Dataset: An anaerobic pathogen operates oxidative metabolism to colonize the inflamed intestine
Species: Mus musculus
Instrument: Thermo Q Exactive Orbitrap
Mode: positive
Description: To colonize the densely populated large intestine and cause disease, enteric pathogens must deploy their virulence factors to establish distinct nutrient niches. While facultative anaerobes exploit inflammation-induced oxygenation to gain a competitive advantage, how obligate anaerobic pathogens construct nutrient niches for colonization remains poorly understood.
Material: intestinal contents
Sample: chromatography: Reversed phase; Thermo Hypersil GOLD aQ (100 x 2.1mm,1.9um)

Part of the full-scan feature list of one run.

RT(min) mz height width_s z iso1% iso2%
1.18 322.161 1.3e6 2 - - -
1.18 302.135 1.1e6 3 - - -
1.18 372.114 1.0e6 4 - - -
1.18 206.102 9.6e5 5 - - -
1.18 389.130 9.6e5 4 - - -
1.18 534.167 8.3e5 4 - - -
1.18 280.139 4.5e6 3 1 12 -
1.18 409.182 2.4e6 3 1 15 -
1.18 125.130 1.6e6 2 - - -
1.18 254.077 1.2e6 3 - - -
1.18 375.151 2.4e6 3 1 12 -
1.18 167.037 9.6e5 3 - - -
1.18 456.208 8.4e5 2 - - -
1.19 231.134 1.3e6 3 - - -
1.19 247.129 4.8e6 3 1 13 -
1.19 231.098 2.8e6 3 - - -
1.20 215.139 1.3e6 2 - - -
1.20 256.093 3.0e6 2 1 10 -
1.20 303.119 1.7e6 3 1 12 -
1.21 188.092 1.9e6 5 1 14 -
1.21 331.125 1.6e6 6 1 14 -
1.21 291.082 1.4e6 2 - - -
1.21 521.173 8.9e5 5 - - -
1.21 356.155 1.9e6 8 1 18 -
1.22 345.140 9.7e5 7 - - -
1.22 259.129 4.9e6 3 1 13 -
1.23 274.092 8.9e6 4 1 12 -
1.23 314.085 9.1e5 4 - - -
1.25 176.055 1.3e6 3 - - -
1.26 208.064 7.7e6 4 1 7 13
1.26 325.143 1.3e6 4 1 20 -
1.26 144.066 1.1e6 4 - - -
1.27 160.061 6.0e6 3 1 6 -
1.27 256.129 1.4e6 4 - - -
1.28 126.137 6.3e6 2 - - -
1.28 153.041 8.9e5 3 - - -
1.29 291.082 1.8e6 3 1 11 -
1.29 254.114 9.6e5 3 - - -
1.29 150.058 8.8e6 1 - - -
1.30 303.119 6.8e6 3 1 13 -
1.30 384.151 8.6e5 4 - - -
1.32 133.032 2.4e6 3 1 7 6
1.32 312.111 1.6e6 4 - - -
1.32 393.286 1.1e6 3 1 19 -
1.33 126.136 8.9e6 3 - - -
1.33 130.098 5.3e6 3 - - -
1.33 222.656 1.0e6 3 2 21 -
1.35 392.130 5.1e6 4 1 15 2
1.35 98.512 8.4e5 12 - - -
1.36 173.092 2.3e6 5 1 9 -
1.36 332.075 1.1e6 3 1 13 -
1.36 303.155 2.0e6 3 1 15 51
1.37 124.039 7.7e6 1 - - -
1.37 361.172 6.3e6 3 1 16 -
1.37 304.150 7.6e6 2 1 13 -
1.37 282.120 4.9e6 2 1 13 -
1.37 417.187 1.7e6 2 1 16 -
1.37 236.113 1.7e6 3 1 10 -
1.37 274.103 1.3e6 3 - - -
1.38 365.139 2.4e6 2 1 19 7
1.38 158.118 1.7e6 2 1 8 -
1.38 405.162 9.9e5 4 1 15 11
1.38 105.068 3.0e6 2 - - -
1.38 507.157 2.0e6 3 1 23 -
1.38 421.156 2.0e6 2 1 16 -
1.38 349.135 1.9e6 2 1 13 -
1.38 275.124 8.9e5 3 - - -
1.39 321.129 8.6e6 2 1 13 -
1.39 334.124 7.2e6 2 1 13 -
1.39 192.118 6.8e6 2 2 21 -
1.39 280.139 2.0e6 3 1 11 -
1.39 264.134 1.7e6 2 - - -
1.39 190.119 1.2e6 2 - - -
1.39 128.071 1.2e6 2 - - -
1.39 356.155 1.2e6 4 - - -
1.39 345.250 9.6e5 1 - - -
1.39 286.692 1.3e6 2 - - -
1.39 478.178 1.1e6 3 - - -
1.39 449.151 1.1e6 3 - - -
1.39 191.464 9.1e5 2 - - -
1.40 173.129 3.1e6 2 - - -
1.40 102.091 7.3e6 2 1 6 -
1.40 166.073 6.2e6 2 - - -
1.40 288.203 5.0e6 2 1 12 -
1.40 144.605 5.0e6 2 - - -
1.40 175.119 2.9e6 2 - - -
1.40 180.100 2.6e6 2 - - -
1.40 202.623 1.6e6 2 - - -
1.40 86.097 1.6e6 2 - - -
1.40 272.658 1.2e6 3 - - -
1.40 295.157 9.2e5 2 - - -
1.40 201.627 9.0e5 2 - - -
1.40 222.614 9.0e5 2 - - -
1.40 273.174 9.0e5 2 - - -
1.40 234.473 8.7e5 3 - - -
1.40 275.135 8.3e5 2 - - -
1.40 301.151 8.6e6 2 1 13 -
1.40 182.081 8.2e6 2 1 11 -
1.40 247.129 7.4e6 2 1 13 -
1.40 446.152 5.5e6 2 1 20 -
1.40 286.140 5.0e6 2 1 13 -
1.40 189.123 4.8e6 2 - - -
1.40 97.076 4.4e6 2 - - -
1.40 188.116 4.4e6 2 2 15 -
1.40 271.153 3.8e6 2 2 28 -
1.40 414.714 3.6e6 2 2 35 -
1.40 244.129 3.5e6 2 - - -
1.40 159.113 3.1e6 2 2 17 -
1.40 331.161 2.7e6 2 1 19 -
1.40 317.218 2.5e6 3 1 20 -
1.40 202.119 2.1e6 2 - - -
1.40 290.135 2.1e6 2 - - -
1.40 287.177 2.0e6 2 2 36 -
1.40 231.134 2.0e6 2 - - -
1.40 146.093 1.9e6 2 - - -
1.40 391.146 1.8e6 3 1 24 -
1.40 254.077 1.7e6 2 - - -
1.40 286.097 1.7e6 2 - - -
1.40 343.161 1.6e6 3 - - -
1.40 186.118 1.6e6 2 - - -
1.40 130.086 1.4e6 2 - - -
1.40 291.082 1.4e6 2 - - -
1.40 418.266 1.3e6 2 - - -
1.40 316.684 1.2e6 2 - - -
1.40 147.113 1.2e6 2 - - -
1.40 347.156 1.1e6 2 - - -
1.40 404.214 1.1e6 2 - - -
1.40 309.075 1.0e6 2 - - -
1.40 225.632 1.0e6 2 - - -
1.40 260.161 1.0e6 2 - - -
1.40 422.250 1.0e6 2 - - -
1.40 155.082 9.9e5 2 - - -
1.40 296.099 9.6e5 2 - - -
1.40 373.172 9.3e5 2 - - -
1.40 138.043 8.9e5 2 - - -
1.40 128.107 8.8e5 2 - - -
1.40 302.098 8.6e5 3 - - -
1.40 252.163 8.5e5 1 - - -
1.40 357.140 8.4e5 2 - - -
1.40 427.212 8.4e5 2 - - -
1.40 320.109 8.3e5 2 - - -
1.41 153.041 8.1e6 2 - - -
1.41 113.034 7.6e6 2 - - -
1.41 194.632 5.6e6 2 2 17 -
1.41 174.118 5.0e6 2 2 19 -
1.41 245.077 4.7e6 2 - - -
1.41 104.053 4.7e6 2 - - -
1.41 231.098 4.6e6 2 1 11 -
1.41 204.134 4.5e6 3 1 9 -
1.41 345.140 4.3e6 2 - - -
1.41 160.061 4.2e6 2 - - -
1.41 208.064 4.1e6 2 - - -
1.41 274.092 4.1e6 2 1 11 -
1.41 259.129 3.8e6 2 1 16 -
1.41 216.626 3.8e6 2 2 18 -
1.41 195.124 3.5e6 2 2 20 -
1.41 175.108 3.5e6 2 - - -
1.41 375.151 3.3e6 2 1 18 -
1.41 331.125 3.1e6 2 - - -
1.41 374.240 2.9e6 2 1 15 -
1.41 215.139 2.8e6 2 - - -
1.41 168.113 2.8e6 2 - - -
1.41 359.192 2.8e6 2 1 18 -
1.41 388.255 2.7e6 2 1 28 -
1.41 256.129 2.6e6 2 - - -
1.41 188.092 2.5e6 2 - - -
1.41 302.135 2.5e6 2 - - -
1.41 187.624 2.4e6 2 - - -
1.41 315.166 2.4e6 2 - - -
1.41 285.156 2.2e6 2 - - -
1.41 244.093 2.2e6 2 - - -
1.41 389.239 2.0e6 2 - - -
1.41 409.182 1.9e6 2 - - -
1.41 356.193 1.8e6 2 - - -
1.41 273.119 1.8e6 2 - - -
1.41 322.080 1.7e6 2 - - -
1.41 126.055 1.7e6 2 - - -
1.41 171.113 1.7e6 2 - - -
1.41 143.118 1.7e6 2 - - -
1.41 345.177 1.7e6 2 - - -
1.41 430.157 1.7e6 2 - - -
1.41 274.140 1.6e6 2 - - -
1.41 258.145 1.6e6 2 - - -
1.41 256.093 1.6e6 2 - - -
1.41 450.256 1.6e6 2 - - -
1.41 112.039 1.6e6 2 - - -
1.41 320.145 1.4e6 3 - - -
1.41 326.182 1.4e6 2 - - -
1.41 262.140 1.3e6 2 - - -
1.41 178.600 1.3e6 2 - - -
1.41 258.109 1.3e6 3 - - -
1.41 154.098 1.3e6 2 - - -
1.41 521.173 1.3e6 2 - - -
1.41 190.108 1.3e6 2 - - -
1.41 348.140 1.2e6 2 - - -
1.41 227.103 1.2e6 3 - - -
1.41 362.086 1.2e6 2 - - -
1.41 209.637 1.2e6 2 - - -
1.41 287.135 1.2e6 2 - - -
1.41 617.241 1.1e6 2 - - -
